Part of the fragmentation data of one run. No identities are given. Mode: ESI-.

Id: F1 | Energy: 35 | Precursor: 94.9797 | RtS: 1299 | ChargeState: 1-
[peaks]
76.969 (100),
94.980 (37),
58.971 (2)

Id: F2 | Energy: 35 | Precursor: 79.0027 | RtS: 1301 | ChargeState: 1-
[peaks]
60.992 (100),
58.993 (3),
52.511 (2)

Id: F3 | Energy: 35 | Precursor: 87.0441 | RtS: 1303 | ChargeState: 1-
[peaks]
87.044 (100),
54.042 (2),
58.957 (2)

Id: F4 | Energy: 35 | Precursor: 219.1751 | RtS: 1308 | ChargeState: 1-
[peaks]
219.175 (100),
201.113 (9),
57.034 (8),
187.789 (5),
213.769 (5),
125.867 (5),
61.931 (4),
65.041 (4)

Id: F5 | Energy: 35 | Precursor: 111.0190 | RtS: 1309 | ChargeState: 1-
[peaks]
111.019 (100),
58.505 (7),
55.587 (5)

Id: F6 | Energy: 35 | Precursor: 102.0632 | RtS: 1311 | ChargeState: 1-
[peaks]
102.063 (100),
60.992 (27),
57.033 (7),
88.888 (5),
91.075 (4)

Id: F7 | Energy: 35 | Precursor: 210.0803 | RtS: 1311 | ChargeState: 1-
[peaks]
166.054 (100),
79.956 (8),
205.447 (7),
88.815 (7),
138.855 (7),
55.325 (6),
70.256 (6),
51.815 (5)

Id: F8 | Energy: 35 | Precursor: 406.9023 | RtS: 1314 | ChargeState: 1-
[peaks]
274.893 (100),
292.905 (47),
91.077 (38),
162.125 (16),
168.921 (16),
100.968 (13),
58.997 (13)

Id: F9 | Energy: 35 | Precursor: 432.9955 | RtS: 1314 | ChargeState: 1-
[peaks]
60.992 (100),
91.077 (7),
391.982 (3),
199.933 (3),
291.730 (3),
162.057 (3),
326.900 (2),
120.832 (2)

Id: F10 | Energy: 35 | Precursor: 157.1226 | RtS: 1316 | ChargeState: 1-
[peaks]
157.123 (100),
90.971 (8),
113.060 (3),
91.076 (3),
139.075 (2),
69.970 (2),
108.146 (2)

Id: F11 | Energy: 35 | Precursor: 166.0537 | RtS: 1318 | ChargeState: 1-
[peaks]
166.054 (100),
79.956 (38),
68.995 (6),
80.964 (4),
122.032 (3)

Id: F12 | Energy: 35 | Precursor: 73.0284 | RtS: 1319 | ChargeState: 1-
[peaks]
73.028 (100),
67.144 (2),
59.531 (2),
70.625 (2),
66.764 (2),
64.397 (1),
63.746 (1),
51.689 (1),
67.555 (1),
64.557 (1),
51.796 (1),
57.243 (1),
51.640 (1),
56.394 (1),
56.683 (1),
53.084 (1),
62.047 (1),
58.954 (1),
60.994 (1),
61.052 (1),
64.021 (1)

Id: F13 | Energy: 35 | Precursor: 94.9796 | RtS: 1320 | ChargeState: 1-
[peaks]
76.969 (100),
94.980 (38)

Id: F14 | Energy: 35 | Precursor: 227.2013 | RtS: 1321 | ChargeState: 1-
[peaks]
227.202 (100),
115.423 (12),
96.680 (11),
106.405 (10),
64.702 (10),
148.884 (10),
109.647 (10),
97.154 (9)

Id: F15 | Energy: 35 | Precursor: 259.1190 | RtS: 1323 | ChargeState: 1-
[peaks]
87.008 (100),
91.078 (77),
259.117 (73),
113.061 (56),
147.897 (56),
51.976 (41)

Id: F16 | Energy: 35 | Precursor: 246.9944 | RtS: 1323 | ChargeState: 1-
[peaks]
60.992 (100)

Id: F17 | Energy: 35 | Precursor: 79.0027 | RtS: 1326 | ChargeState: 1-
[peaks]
60.992 (100),
75.238 (2),
64.499 (2)

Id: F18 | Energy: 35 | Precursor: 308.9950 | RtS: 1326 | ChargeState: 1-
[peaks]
60.992 (100),
91.076 (3),
303.808 (3),
180.079 (2)

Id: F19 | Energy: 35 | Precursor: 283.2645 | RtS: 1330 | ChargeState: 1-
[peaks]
283.264 (100),
91.078 (21),
115.239 (16),
208.514 (14),
246.642 (13),
114.551 (13),
270.771 (12),
136.769 (11),
57.801 (10)

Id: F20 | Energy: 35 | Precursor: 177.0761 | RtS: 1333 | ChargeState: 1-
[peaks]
73.029 (100),
177.077 (60),
91.078 (50),
56.942 (23)

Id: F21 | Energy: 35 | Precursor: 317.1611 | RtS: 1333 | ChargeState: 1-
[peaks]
91.079 (100),
87.008 (89),
191.011 (66),
65.947 (54)

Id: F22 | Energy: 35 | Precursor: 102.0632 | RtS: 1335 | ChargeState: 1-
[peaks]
102.063 (100),
60.992 (19),
57.033 (6),
64.051 (4),
59.024 (4),
73.053 (4)

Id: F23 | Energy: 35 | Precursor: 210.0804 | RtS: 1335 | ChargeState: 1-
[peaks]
166.054 (100),
91.076 (8),
102.848 (6),
79.956 (5)

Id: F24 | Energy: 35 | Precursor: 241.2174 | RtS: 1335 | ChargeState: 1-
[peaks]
241.216 (100),
163.108 (19),
232.067 (18),
91.079 (17),
143.891 (16),
106.025 (16),
180.990 (16),
139.983 (16),
83.917 (16),
156.089 (15),
57.044 (14)

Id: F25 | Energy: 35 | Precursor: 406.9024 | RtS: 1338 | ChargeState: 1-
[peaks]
274.894 (100),
292.904 (34),
91.077 (29),
183.390 (11),
99.720 (10),
87.389 (10),
97.765 (9)

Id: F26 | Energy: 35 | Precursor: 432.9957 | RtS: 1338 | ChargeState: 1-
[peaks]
60.992 (100),
91.080 (6),
56.067 (3),
201.766 (3),
63.954 (2)

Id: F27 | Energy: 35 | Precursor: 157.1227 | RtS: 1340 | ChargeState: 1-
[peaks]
157.123 (100),
90.970 (8),
113.060 (6),
91.077 (4),
74.993 (2),
79.910 (2),
139.076 (2)

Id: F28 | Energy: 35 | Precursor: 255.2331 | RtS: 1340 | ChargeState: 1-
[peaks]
255.233 (100),
201.913 (2)

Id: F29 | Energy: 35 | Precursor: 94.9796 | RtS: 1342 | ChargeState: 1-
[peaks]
76.969 (100),
94.980 (37),
58.971 (2)

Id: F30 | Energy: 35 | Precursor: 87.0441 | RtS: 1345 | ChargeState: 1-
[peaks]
87.044 (100),
74.338 (2),
59.343 (2)

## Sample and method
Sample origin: Mus musculus
MS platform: Thermo Q Exactive Orbitrap
This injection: material: primary NK cells from spleen; treatment: IL-2 and IL-15 stimulation
Study: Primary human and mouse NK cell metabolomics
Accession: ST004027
